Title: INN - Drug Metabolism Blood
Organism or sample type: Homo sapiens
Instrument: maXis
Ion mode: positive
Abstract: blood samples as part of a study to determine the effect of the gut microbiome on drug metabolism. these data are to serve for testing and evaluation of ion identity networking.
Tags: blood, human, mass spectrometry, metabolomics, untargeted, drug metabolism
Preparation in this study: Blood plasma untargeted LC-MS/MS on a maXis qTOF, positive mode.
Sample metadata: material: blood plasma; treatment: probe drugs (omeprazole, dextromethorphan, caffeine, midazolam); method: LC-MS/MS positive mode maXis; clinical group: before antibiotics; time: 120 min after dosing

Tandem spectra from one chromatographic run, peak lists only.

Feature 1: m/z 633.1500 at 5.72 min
223.0621	7
224.0691	5
225.0421	4
226.0656	3
262.8523	2
285.0079	2
319.2714	2
351.1489	2
356.0736	6
357.0786	4
361.0210	4
372.1033	6
373.0995	9
374.0929	5
375.0993	3
384.0617	2
447.2773	2
571.4824	3
615.4595	6
630.4784	8
631.4687	7
633.1503	100

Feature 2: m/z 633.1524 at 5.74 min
223.0590	10
329.2397	8
335.2205	10
339.2511	8
343.1024	9
344.1103	10
353.3000	8
357.0651	21
372.1099	11
373.0991	13
445.1124	8
463.3674	11
474.3896	9
503.3721	8
615.4538	19
616.4520	11
617.4821	8
629.4749	13
630.2369	9
630.4467	17
631.4529	67
633.1490	100

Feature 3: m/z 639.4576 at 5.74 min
217.0804	1
323.1000	1
323.1911	1
339.1932	1
343.2275	1
353.2831	2
354.2853	2
359.2152	6
360.2229	1
361.2330	15
362.2319	3
621.4460	2
623.4547	1
624.3793	1
636.1435	1
636.4075	1
636.4586	2
636.4993	2
637.1442	2
637.4417	9
637.5147	3
639.4580	100

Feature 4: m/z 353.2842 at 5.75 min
99.0628	4
113.0775	6
125.1316	5
151.0714	10
182.0550	5
221.2305	5
252.1348	6
263.2738	6
264.1184	4
281.2811	4
291.2260	8
311.1758	4
313.2908	5
314.3083	11
315.2886	6
321.2854	7
331.3155	4
336.2460	5
351.1399	6
351.1756	4
351.2057	12
353.2814	100

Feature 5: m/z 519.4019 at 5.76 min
237.1469	12
239.1617	86
240.1626	5
247.1672	5
265.1799	4
293.2082	12
303.2272	14
377.2663	7
391.2820	4
503.4083	5
517.3873	34
519.4034	100

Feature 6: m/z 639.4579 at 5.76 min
226.1476	1
307.2440	1
323.1971	1
325.1046	1
327.2823	2
329.2458	1
353.2822	10
354.2792	1
359.2176	17
360.2255	3
361.2309	9
362.2332	3
371.2555	1
502.7433	1
622.4640	1
625.4142	1
636.2830	2
636.4955	3
637.3865	2
637.4406	10
637.9138	1
639.4586	100

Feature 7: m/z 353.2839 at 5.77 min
75.0254	6
83.0823	6
114.1254	5
127.1118	5
135.1207	5
159.0346	5
175.1483	4
199.0928	5
237.1125	5
245.2327	5
247.0961	6
287.2450	5
293.2326	6
303.2781	6
327.0372	5
331.3023	9
332.3081	9
333.3213	5
338.2209	5
349.3123	8
351.2835	6
353.2816	100

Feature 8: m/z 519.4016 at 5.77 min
237.1459	5
239.1618	95
240.1647	17
293.2101	6
303.2303	20
377.2649	6
517.3888	15
519.4026	100

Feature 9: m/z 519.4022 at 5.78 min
239.1620	100
240.1642	11
303.2306	23
517.3870	6
519.4024	59

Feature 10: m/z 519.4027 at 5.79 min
239.1613	100
240.1644	10
303.2273	16
519.4036	99

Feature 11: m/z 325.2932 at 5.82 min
83.0842	7
85.0960	8
95.0867	8
111.1160	14
115.0572	8
210.1123	4
225.0099	4
243.8826	10
245.8792	6
267.2661	4
268.0564	4
279.9175	9
285.2266	8
285.2782	14
286.2787	6
303.2813	5
303.3003	7
323.1511	6
323.2180	5
325.2930	100

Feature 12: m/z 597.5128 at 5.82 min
139.1086	30
165.1659	18
185.1158	25
203.1270	33
245.2284	18
263.2426	17
279.2319	42
375.3609	23
391.3528	45
392.3587	15
405.3730	21
406.3792	15
435.3489	75
436.3506	24
559.4761	93
560.4741	44
561.4840	34
577.4813	100
578.4868	27
579.4879	42
595.3721	18
595.4318	53

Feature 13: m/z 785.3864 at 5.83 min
221.1412	8
323.1914	8
339.2500	7
340.2398	7
346.0029	7
442.3369	9
530.2535	7
543.4093	8
602.9718	7
617.4749	100
618.0502	7
618.4796	57
619.4580	11
619.4981	29
620.4836	12
621.5057	9
647.3998	8
654.3204	8
669.3418	7
730.2945	7
782.4432	9
783.5246	9

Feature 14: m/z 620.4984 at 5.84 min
337.2352	14
339.2500	17
340.2574	6
540.0042	7
617.4748	100
618.4783	52
620.4941	29

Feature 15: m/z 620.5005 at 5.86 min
337.2355	20
339.2481	11
393.9724	4
415.9650	4
477.9901	7
540.0072	22
558.0178	5
617.4747	100
618.4786	59
620.4927	36

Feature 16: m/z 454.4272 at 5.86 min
84.9361	8
95.1109	7
139.1291	13
166.1216	43
166.1680	8
167.1243	8
184.1344	15
195.1082	12
252.8776	8
268.3033	8
270.3128	41
271.3181	18
388.8834	9
408.4125	19
413.2724	22
417.3716	8
418.3896	18
435.3737	12
436.4175	100
437.4155	30
452.8680	8
454.4264	62

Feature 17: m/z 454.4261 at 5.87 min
116.1284	5
138.1253	11
166.1233	33
167.1250	16
184.1344	42
185.1369	9
268.2951	9
270.3159	8
273.2616	4
289.0883	5
324.3097	5
408.4211	5
410.3005	4
417.3635	5
418.3838	5
435.3969	5
436.4155	100
437.4247	24
438.4240	14
451.3742	5
454.4282	58

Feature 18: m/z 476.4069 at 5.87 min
80.9445	9
109.1068	11
112.1198	9
136.1113	9
173.1277	10
184.8930	9
187.1114	11
189.1647	9
195.1030	9
230.1250	11
325.2169	10
351.2002	10
361.3003	12
377.1837	9
417.3716	15
431.3921	12
432.3787	9
442.3677	14
460.3922	14
473.3079	12
473.4012	10
476.4113	100

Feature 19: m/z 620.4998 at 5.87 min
337.2363	13
339.2513	24
477.9973	7
540.0059	12
558.0123	7
617.4755	100
618.4822	52
620.4940	51

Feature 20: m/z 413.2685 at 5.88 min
80.9462	8
111.1175	10
138.0577	13
150.1335	11
157.0174	7
157.9828	10
207.2170	11
271.0560	12
273.0968	8
284.8085	7
301.1379	27
302.1466	7
304.0608	7
371.1923	11
377.2706	6
389.1870	9
391.1584	6
391.2012	12
397.2509	7
411.1569	7
411.3152	10
413.2668	100

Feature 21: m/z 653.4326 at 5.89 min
189.1589	13
306.9122	12
326.1510	13
357.1940	15
371.1723	16
372.1765	33
375.1860	12
389.1830	49
391.2017	100
393.1959	38
464.8832	13
581.6287	13
615.4061	12
616.3983	14
619.3418	12
619.4459	20
622.4592	31
650.4600	15
650.9986	12
651.3461	17
651.4115	41
653.4277	37

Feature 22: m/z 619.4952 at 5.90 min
337.2383	5
339.2490	20
340.2536	4
540.0121	7
616.4641	5
617.4755	58
619.4914	100

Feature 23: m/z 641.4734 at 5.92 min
179.1474	4
279.2106	3
299.2576	4
325.2110	5
326.2122	5
327.2921	3
329.3041	4
341.2710	4
354.1967	4
359.2151	12
361.2338	51
362.2328	13
472.2675	4
472.3358	4
527.3102	3
569.1081	5
597.4472	4
621.0578	4
638.4715	5
639.4055	6
639.4597	12
641.4758	100

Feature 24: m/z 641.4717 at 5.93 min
80.9462	5
155.0050	3
190.8987	3
230.9153	3
242.2338	3
263.2390	5
278.0255	3
283.2654	3
325.2106	6
327.2983	6
359.2207	5
360.2155	7
361.2310	59
362.2358	10
362.4472	3
363.2421	4
457.2379	3
484.7420	3
638.4409	5
639.3296	3
639.4535	15
641.4732	100

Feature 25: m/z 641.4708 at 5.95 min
118.0851	3
183.1067	5
190.9057	5
213.0759	3
273.1001	3
325.2007	3
339.1912	3
341.2596	4
356.0802	3
359.2159	16
361.2343	74
362.2378	10
413.3884	4
437.3019	3
538.4788	5
568.8688	3
602.3558	4
638.4002	3
638.4750	4
639.4560	12
639.5021	6
641.4688	100

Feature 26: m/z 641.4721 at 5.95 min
135.1172	3
270.0782	4
302.1298	4
325.2135	5
337.1699	3
359.2178	6
361.1824	3
361.2307	45
362.2359	14
378.1459	3
399.2070	4
399.3318	3
457.1270	3
559.3278	3
585.3514	3
585.4432	3
602.4334	4
603.3295	3
620.4426	4
638.8442	3
639.4609	17
641.4695	100

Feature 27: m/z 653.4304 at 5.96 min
80.9475	9
259.1320	6
263.2328	6
281.2481	8
297.2314	6
299.2566	7
304.1340	7
369.1545	5
370.1730	6
371.1703	21
372.1802	6
373.1911	43
374.1993	8
375.1806	20
389.1822	13
391.1981	100
392.2066	32
393.1949	52
394.1982	6
619.4314	15
651.4166	10
653.4313	50

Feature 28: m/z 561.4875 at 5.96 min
83.0830	8
140.0870	7
148.9386	10
161.1333	7
207.1753	10
209.1566	10
233.9082	10
279.2330	13
297.0320	8
299.3262	7
309.3247	22
310.3114	22
325.2444	8
327.3349	9
343.2205	12
449.4070	10
504.4446	7
522.7916	7
543.4836	13
559.4747	53
559.5116	100
559.6810	9

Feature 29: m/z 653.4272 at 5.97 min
82.0716	6
158.9770	6
170.9953	7
230.0475	6
262.0352	10
281.2502	8
299.2582	8
371.1776	13
372.1739	23
373.1901	33
374.1903	11
389.1809	17
390.7962	6
391.1983	100
392.1973	31
393.1970	54
394.1994	14
395.2019	8
507.3294	7
617.4408	6
619.4230	6
653.4284	62

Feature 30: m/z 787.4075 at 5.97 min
87.0342	4
137.0740	4
164.0783	4
335.2220	4
337.2392	5
339.2472	21
340.7846	4
349.2448	4
617.4747	21
618.4852	9
619.4900	100
620.4905	45
621.4872	7
784.5029	4

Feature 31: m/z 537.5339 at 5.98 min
80.9457	5
199.0169	6
215.0479	5
218.9213	5
281.2935	56
282.2784	91
283.2820	19
299.3063	100
300.3116	11
302.7928	5
317.2039	10
322.8324	6
332.3388	7
381.7987	6
419.2388	11
477.1929	6
517.4702	6
523.4601	6
534.4208	8
534.4749	6
535.3302	7
537.5419	81

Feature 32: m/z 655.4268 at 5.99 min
195.0666	7
201.0397	7
281.2480	29
282.2626	6
299.2589	17
305.2124	9
371.1726	21
373.1861	33
374.1935	12
375.1848	18
389.1782	12
391.2003	100
392.2037	22
393.1962	66
483.3498	6
588.2477	6
611.4404	7
619.4303	8
621.4479	17
622.4557	7
653.4280	47
655.4243	28

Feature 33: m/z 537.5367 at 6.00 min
217.1990	6
281.2986	44
282.2776	100
283.2831	15
299.3052	51
300.3094	15
500.4549	5
537.5379	80

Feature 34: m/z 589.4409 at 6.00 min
117.8892	10
143.1083	10
149.1375	12
187.0005	11
267.0838	11
279.2305	16
299.1384	15
299.1585	13
300.1425	18
308.9999	11
319.2194	24
337.2339	21
360.1865	11
385.3062	12
508.9615	11
519.3456	11
545.2955	14
549.3931	17
574.4520	15
587.3729	34
587.5552	40
589.4468	100

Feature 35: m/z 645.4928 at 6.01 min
87.0418	5
113.0724	6
151.0419	5
264.1582	4
361.2338	18
362.2341	15
367.2923	8
458.3673	5
463.3521	5
471.3509	4
481.3001	5
486.4046	4
556.9250	4
589.3765	9
602.3723	5
611.4174	6
641.4672	12
642.4762	100
643.4321	26
643.4808	43
643.5808	4
645.4981	80

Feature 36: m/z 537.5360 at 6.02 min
281.2941	32
282.2790	100
283.2831	31
299.3067	43
300.3124	10
537.5392	93

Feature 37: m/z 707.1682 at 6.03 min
119.0849	3
183.2120	3
223.0652	8
225.0597	3
268.9925	4
271.2201	2
297.0822	4
336.9224	2
341.0229	6
343.0209	2
355.0690	8
357.0652	4
361.0320	3
371.0998	7
372.0961	6
373.1021	3
430.0853	2
431.0911	7
447.1098	3
551.2677	2
705.5231	2
707.1709	100

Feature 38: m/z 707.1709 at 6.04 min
223.0634	2
224.0667	3
225.0594	4
287.0111	2
299.0590	2
300.0612	3
301.0649	3
342.0156	2
355.0688	3
356.0745	7
357.0793	3
358.0692	3
371.0966	5
372.0992	5
373.1075	5
375.0964	2
376.0975	2
431.0724	3
432.0838	3
447.1191	5
671.2905	2
707.1675	100

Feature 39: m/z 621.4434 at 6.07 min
331.9479	5
339.2508	24
340.2557	6
540.0060	18
618.4868	7
619.4915	100
621.4415	5

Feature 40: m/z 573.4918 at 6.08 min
81.0675	13
137.0943	11
149.0957	12
162.9185	14
173.1096	12
177.0906	12
185.1510	15
189.1136	13
191.1835	14
205.1559	11
279.2371	28
401.3590	13
432.3589	12
473.0060	14
513.3981	13
523.4554	23
539.4429	14
557.4636	17
559.4688	43
560.4709	28
571.3724	12
573.4916	100

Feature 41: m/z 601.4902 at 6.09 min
97.1004	19
123.1140	7
161.1315	10
171.1007	10
181.1594	9
189.1638	8
211.1697	9
230.9107	10
250.1101	8
281.2182	10
281.2533	12
299.2193	8
409.4107	8
420.3873	9
433.3615	8
449.2922	8
459.3386	9
463.2341	9
519.0239	8
583.4906	10
598.4576	11
599.4605	100

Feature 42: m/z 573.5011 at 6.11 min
107.9660	10
111.0795	10
149.1352	11
175.1082	9
191.9085	11
211.9197	10
225.1083	11
239.8652	10
281.2475	23
336.0013	10
342.9839	10
449.3626	13
523.4426	10
540.4662	11
541.4587	11
552.9821	9
557.4634	14
559.4736	54
571.1567	9
571.3755	18
571.4413	37
573.5041	100

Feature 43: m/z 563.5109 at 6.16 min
139.1453	11
143.1044	9
147.9918	11
159.1150	9
265.0987	9
267.2332	9
277.2578	10
282.2806	37
299.3333	10
310.3084	17
327.3358	27
428.6755	12
448.3192	10
507.4705	12
527.4766	11
543.4741	15
545.4225	10
545.4835	15
560.4572	15
560.5187	100
561.3900	16
561.5148	75

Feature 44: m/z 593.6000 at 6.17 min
95.0894	8
137.0423	8
175.0350	13
281.2502	20
299.2534	14
308.2996	8
310.3069	35
311.3131	11
316.2003	10
327.3387	28
337.2309	29
346.4227	9
347.2178	9
471.0959	9
525.4654	8
527.4977	9
559.4865	8
568.1783	9
575.4781	10
591.2564	14
591.4014	9
591.4622	100

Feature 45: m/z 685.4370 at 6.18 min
91.9781	7
107.9656	7
196.8652	6
231.0966	8
272.9549	7
278.9566	6
320.0121	8
352.8062	9
355.0141	6
360.7762	8
387.2312	7
452.1844	8
476.6744	8
534.2782	8
588.3094	6
619.4103	7
621.4457	16
639.4198	9
647.4505	8
683.4098	15
683.4515	8
685.4398	100

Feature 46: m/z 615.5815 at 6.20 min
162.9943	17
177.0661	16
242.8434	17
245.8620	16
251.2441	13
276.8188	18
335.1340	14
337.1648	23
337.2321	50
339.2512	91
343.2202	32
387.1627	17
389.1931	14
399.2044	14
489.3310	14
528.6542	17
559.5166	22
576.3278	14
576.4101	18
612.3871	14
613.4385	50
615.5740	100

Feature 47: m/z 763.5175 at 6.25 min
98.0718	10
100.1097	7
101.0699	100
102.0735	8
140.0638	8
176.0357	8
242.8444	8
244.8416	7
289.1367	9
301.2173	10
302.2087	8
371.7160	7
383.8490	8
407.1789	7
462.0759	8
500.7486	10
606.3177	8
621.4619	14
645.4361	8
661.4462	8
699.6194	8
727.3862	8

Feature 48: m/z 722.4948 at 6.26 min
495.2725	9
551.3283	6
663.4510	16
685.4355	100
686.4349	30

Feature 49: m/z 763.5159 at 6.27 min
98.0704	7
101.0704	100
198.8689	7
273.0895	7
284.0592	6
290.9673	6
301.2099	6
329.0345	6
367.8011	8
409.7824	8
429.0348	7
440.7075	6
480.7051	7
559.5168	7
575.2477	7
587.8585	6
597.4460	10
600.4713	8
610.1324	6
687.3267	6
691.2097	6
728.5585	6

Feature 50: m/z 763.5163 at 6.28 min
101.0708	100
102.0752	7
119.0863	9
179.0663	7
184.8906	8
229.1481	9
256.0654	8
283.1117	7
289.8568	8
343.2205	7
439.8817	9
597.0091	8
601.4940	7
643.4443	8
645.4516	10
663.4473	7
666.1622	7
694.3263	7
702.3326	8
714.3755	8
717.3406	7
761.3830	11

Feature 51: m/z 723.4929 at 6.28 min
551.3265	5
663.4554	12
685.4380	100
686.4385	29

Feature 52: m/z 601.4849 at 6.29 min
142.9370	12
265.2393	8
266.8528	8
286.0789	9
287.1669	9
290.1934	10
301.2157	12
317.2045	14
318.1966	8
321.2339	9
323.2396	9
335.0881	9
336.9296	11
345.1691	8
361.7808	9
437.7383	9
488.7544	9
516.6280	9
533.1542	9
585.4865	21
599.4619	51
601.4794	100

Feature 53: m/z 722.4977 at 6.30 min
495.2728	4
551.3303	5
607.4004	7
663.4561	19
664.4530	10
685.4371	100
686.4394	38

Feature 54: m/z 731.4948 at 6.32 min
190.9009	7
214.9883	7
241.9223	7
319.0220	7
345.0276	9
351.1382	7
367.7626	9
370.7612	9
383.1467	7
429.2838	9
473.3492	7
561.4492	8
565.7278	7
618.4420	11
623.3065	7
632.2437	10
686.4409	54
687.4386	100
687.8039	8
688.0468	7
688.4481	8
692.1566	11

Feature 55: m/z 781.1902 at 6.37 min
123.0545	7
123.9369	7
149.0416	8
160.1922	9
223.0694	7
256.8211	7
285.0065	7
298.0796	6
299.0634	10
352.7792	9
355.0550	6
355.0758	9
356.0718	10
357.0686	6
371.0988	19
373.0932	10
527.1061	7
548.9224	6
618.9015	8
661.4073	6
688.7994	7
781.1898	100

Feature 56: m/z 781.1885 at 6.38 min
190.9014	2
223.0652	4
225.0618	3
257.9486	3
282.0474	2
297.0807	3
298.0867	3
299.0589	2
356.0708	5
357.0631	4
358.0592	3
371.0941	6
372.1011	8
373.0995	4
430.0941	6
445.1130	5
446.1305	3
447.1334	3
505.1100	2
741.3132	2
778.5190	2
781.1893	100

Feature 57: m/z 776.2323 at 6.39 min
223.0620	53
266.9947	14
281.0542	32
297.0782	18
298.0799	15
299.0548	40
301.0592	15
342.0107	13
355.0661	73
356.0682	19
357.0627	20
359.0254	18
371.1028	100
372.1002	39
373.1063	21
429.0853	34
431.0819	24
445.1226	18
446.1213	18
447.1285	36
503.1108	18
519.1379	15

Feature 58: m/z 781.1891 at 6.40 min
184.0720	3
210.8895	3
223.0679	6
245.0743	3
282.0489	4
286.0035	3
297.0797	4
299.0584	6
300.0655	4
301.0609	3
341.0201	4
355.0710	4
356.0736	4
361.0277	3
371.0891	5
372.0975	11
373.0969	7
374.1086	8
446.1281	4
447.1269	4
504.0802	3
781.1887	100

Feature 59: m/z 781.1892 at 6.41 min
125.0813	4
213.9851	4
223.0630	5
227.0399	4
281.0550	7
282.0372	4
298.0817	6
299.0618	6
356.0721	6
357.0742	9
361.0285	5
371.0938	6
372.0965	5
373.1017	7
386.7787	5
429.0829	5
431.0988	11
446.1242	5
447.1187	6
448.1168	4
520.1469	4
781.1851	100

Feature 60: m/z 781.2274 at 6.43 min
124.0883	48
250.8592	57
286.8396	45
302.8112	50
351.3561	38
357.1003	37
371.1012	38
372.1014	100
375.1687	40
410.7479	46
447.1066	69
491.0645	38
516.6088	38
521.1549	37
527.2927	48
553.3402	49
559.5241	37
618.4162	48
643.4368	87
650.0197	39
719.3956	38
745.3533	44

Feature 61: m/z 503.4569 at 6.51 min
148.9304	8
149.0193	10
162.9147	15
179.1087	7
186.9890	10
200.9531	11
227.8887	8
232.8876	8
249.1459	8
267.8150	9
277.1456	8
301.8149	9
312.7664	7
334.0397	8
336.8521	11
340.7764	16
366.8711	12
462.7647	10
477.1515	7
501.3259	11
501.3824	14
503.4565	100

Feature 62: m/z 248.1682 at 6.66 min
80.9471	11
124.0871	100
125.0859	17
148.0852	8
165.1116	13
190.1157	6
207.1296	5

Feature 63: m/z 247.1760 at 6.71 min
80.9506	10
124.0859	100
125.0879	11
129.9630	6
135.0794	6
148.0850	14
150.9544	5
206.1215	5
